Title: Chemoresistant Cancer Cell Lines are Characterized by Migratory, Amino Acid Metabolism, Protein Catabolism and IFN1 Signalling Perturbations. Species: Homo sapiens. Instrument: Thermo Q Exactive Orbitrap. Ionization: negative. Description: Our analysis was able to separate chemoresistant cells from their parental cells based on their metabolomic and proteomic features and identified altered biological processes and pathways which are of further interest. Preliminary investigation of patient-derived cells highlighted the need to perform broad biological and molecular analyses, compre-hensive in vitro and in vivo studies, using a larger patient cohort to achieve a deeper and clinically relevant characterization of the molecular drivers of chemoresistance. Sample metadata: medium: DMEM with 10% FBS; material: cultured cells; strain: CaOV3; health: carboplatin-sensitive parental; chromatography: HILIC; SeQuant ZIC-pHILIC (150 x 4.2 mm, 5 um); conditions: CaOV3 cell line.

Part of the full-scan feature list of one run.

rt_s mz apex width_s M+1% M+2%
180 819.516 6.5e6 9 47 -
184 473.281 4.9e7 11 32 5
184 273.127 4.1e7 20 27 -
184 465.304 5.2e6 9 34 -
184 136.863 2.9e7 14 - -
184 535.282 1.6e7 9 33 6
184 885.548 5.3e6 8 47 -
186 134.865 8.3e7 14 - -
186 132.868 7.3e7 14 - -
186 421.226 8.6e6 14 24 -
187 339.199 8.8e6 17 - -
190 325.184 1.3e7 17 - -
191 367.285 2.0e7 16 26 4
193 426.967 7.7e6 14 12 -
193 327.232 6.5e6 14 30 -
193 311.168 1.6e7 18 - -
193 282.252 1.0e7 19 - -
193 311.295 1.0e7 19 - -
195 265.147 7.0e7 14 15 5
195 641.571 1.5e7 14 50 10
195 269.248 1.5e7 20 24 -
196 281.248 5.6e7 18 - -
196 715.608 1.3e7 17 54 15
196 297.152 7.7e6 14 - -
197 283.264 1.1e9 24 21 2
197 357.300 6.1e7 25 - -
197 613.540 3.2e7 14 37 11
197 401.290 2.2e7 25 24 -
197 279.233 1.1e7 16 22 -
197 792.538 8.6e6 24 - -
197 336.326 7.4e6 25 - -
197 418.317 5.4e6 23 38 -
198 818.553 7.3e6 23 54 -
198 375.311 6.1e6 23 29 -
198 846.585 5.6e6 29 - -
198 251.201 5.4e6 15 - -
200 687.577 2.2e7 20 45 15
200 253.217 1.3e7 16 20 -
200 393.277 9.3e6 21 26 -
201 329.269 5.0e7 33 26 -
201 585.509 2.3e7 14 38 9
201 241.217 1.5e7 17 - -
201 358.304 1.4e7 24 - -
201 255.204 9.0e6 30 - -
202 659.547 1.3e7 19 51 -
202 820.569 7.9e6 37 51 -
203 255.232 1.3e9 30 17 2
203 225.185 1.9e7 13 16 -
203 436.244 1.4e7 27 - -
203 297.243 9.6e6 18 20 -
203 723.595 8.5e6 19 - -
203 223.170 5.4e6 11 - -
203 227.201 9.6e7 22 16 -
203 374.244 5.2e7 27 26 -
203 277.181 1.7e7 14 25 -
203 373.259 1.5e7 33 - -
203 557.477 7.1e6 13 - -
203 269.212 5.9e6 14 - -
204 277.144 3.3e7 12 20 -
204 390.285 5.6e6 33 - -
205 365.245 7.6e6 23 - -
205 213.186 6.3e6 12 - -
206 695.564 7.0e6 21 - -
207 385.295 3.8e8 14 25 4
207 199.170 6.0e7 13 13 -
207 357.282 1.2e7 13 60 -
207 271.227 5.3e6 19 - -
208 192.144 5.6e8 14 25 -
208 293.175 4.8e7 12 19 -
208 371.298 8.9e6 13 64 -
209 197.154 9.6e6 10 20 -
210 347.279 8.4e6 33 - -
212 185.154 1.2e7 13 16 -
212 541.446 3.3e7 9 33 8
212 288.127 1.1e7 8 18 -
213 183.139 1.1e9 10 12 1
213 513.415 4.5e7 10 35 7
213 219.175 3.0e7 35 21 -
213 558.390 7.7e6 9 45 -
216 171.139 4.0e7 10 11 -
217 723.424 6.5e6 13 45 -
218 365.117 2.0e8 12 20 4
218 287.139 8.6e6 12 24 -
219 181.123 6.2e6 10 18 -
220 253.144 7.6e6 9 19 -
222 157.123 6.6e7 11 10 -
226 486.343 7.3e6 28 - -
230 691.398 6.1e6 12 39 -
231 333.091 3.1e8 13 19 4
231 192.048 8.6e7 11 12 5
231 289.101 2.0e7 11 16 -
231 667.189 6.0e6 8 38 17
231 460.327 5.4e6 27 - -
233 203.834 1.1e7 47 - -
234 143.107 1.7e7 13 8 -
234 294.764 7.0e6 46 - -
236 205.832 1.2e7 31 - -
239 134.865 5.4e7 50 - -
240 132.868 5.6e7 50 - -
240 136.863 1.9e7 44 - -
240 539.411 5.3e6 21 - -
242 559.457 1.5e7 23 - -
242 531.425 1.4e7 22 41 -
244 201.118 3.0e7 10 - -
244 201.174 2.9e7 22 - -
244 476.912 6.9e6 23 - -
245 242.175 6.2e6 18 - -
246 201.181 5.0e7 11 - -
246 201.124 4.2e7 19 - -
246 290.082 1.4e7 24 - -
246 237.126 8.8e6 24 - -
248 201.207 5.4e6 9 - -
249 201.074 8.6e6 4 - -
249 560.461 6.3e6 12 - -
250 201.134 5.3e7 24 10 -
250 201.191 1.2e7 18 - -
250 114.901 8.4e6 31 - -
250 201.196 7.1e6 23 - -
250 387.980 1.4e7 23 - -
253 389.978 1.6e7 23 - -
253 232.763 1.1e7 15 - -
254 391.975 8.7e6 21 - -
255 234.761 8.4e6 22 - -
256 478.910 1.1e7 23 - -
256 480.908 7.4e6 23 - -
256 202.127 5.9e6 15 - -
256 292.767 5.2e6 11 - -
257 230.766 8.8e6 12 - -
257 201.075 8.1e6 4 - -
257 202.133 7.9e6 23 - -
259 292.080 9.1e6 22 - -
259 201.149 9.5e9 24 12 1
259 307.111 1.2e7 30 - -
260 403.305 2.6e8 21 25 4
260 399.665 5.7e6 14 - -
261 201.130 6.3e7 24 - -
262 129.055 1.0e9 5 7 1
262 331.212 5.6e7 4 17 -
262 212.834 1.4e7 6 - -
262 201.102 1.1e7 12 - -
262 411.292 7.7e6 5 - -
263 202.108 7.8e7 3 9 -
263 159.066 5.1e7 3 - -
263 217.144 5.1e7 3 9 -
263 236.092 4.0e7 4 - -
263 115.076 3.8e7 5 7 -
263 526.163 1.9e7 3 28 -
263 127.040 1.7e7 3 - -
263 613.448 1.6e7 13 33 -
263 350.118 1.4e7 5 - -
263 429.302 8.5e6 10 - -
263 199.134 7.1e6 9 - -
264 192.066 4.1e7 7 - -
264 376.133 1.9e7 11 21 -
264 513.153 1.9e7 4 19 -
264 241.119 1.7e7 4 - -
264 114.936 9.8e6 14 - -
264 211.058 8.9e6 4 - -
264 567.443 5.2e6 5 - -
265 225.160 1.9e7 10 - -
265 423.122 1.4e7 5 20 -
268 226.552 1.5e8 12 24 -
268 227.549 1.3e7 11 23 -
268 516.029 9.3e6 13 - -
268 515.024 6.4e6 10 - -
269 454.110 1.4e8 10 23 10
269 518.026 5.5e6 12 28 42
274 188.092 6.4e6 10 9 -
277 190.054 2.3e7 11 7 -
278 123.902 1.6e7 122 2 65
278 214.832 1.2e7 30 - -
278 212.834 1.0e7 107 3 -
279 371.218 1.4e7 16 21 4
283 178.051 1.4e7 15 10 -
292 223.798 2.7e7 124 - -
292 225.795 1.4e7 125 - -
292 114.901 1.2e7 125 - -
298 292.767 1.9e7 89 3 -
298 221.800 1.7e7 125 - -
298 116.899 8.9e6 123 - -
299 205.832 4.2e7 77 1 39
299 203.834 3.4e7 77 1 -
305 294.764 3.2e7 84 3 63
305 298.760 5.4e6 66 - -
308 381.699 6.2e6 99 - -
310 118.904 1.6e7 79 2 35
310 383.697 1.2e7 103 - -
311 307.112 3.2e7 37 19 4
311 116.907 1.6e7 78 - -
311 351.101 1.1e7 35 19 -
317 228.126 1.6e7 43 - -
320 385.695 1.0e7 100 - -
320 385.295 5.3e6 141 26 -
322 333.091 1.5e7 49 21 5
336 172.991 1.0e7 42 - -
339 112.985 6.1e7 89 3 -
376 234.761 3.1e7 73 - -
385 230.766 2.4e7 78 - -
385 236.759 1.1e7 73 - -
386 232.763 4.3e7 74 - -
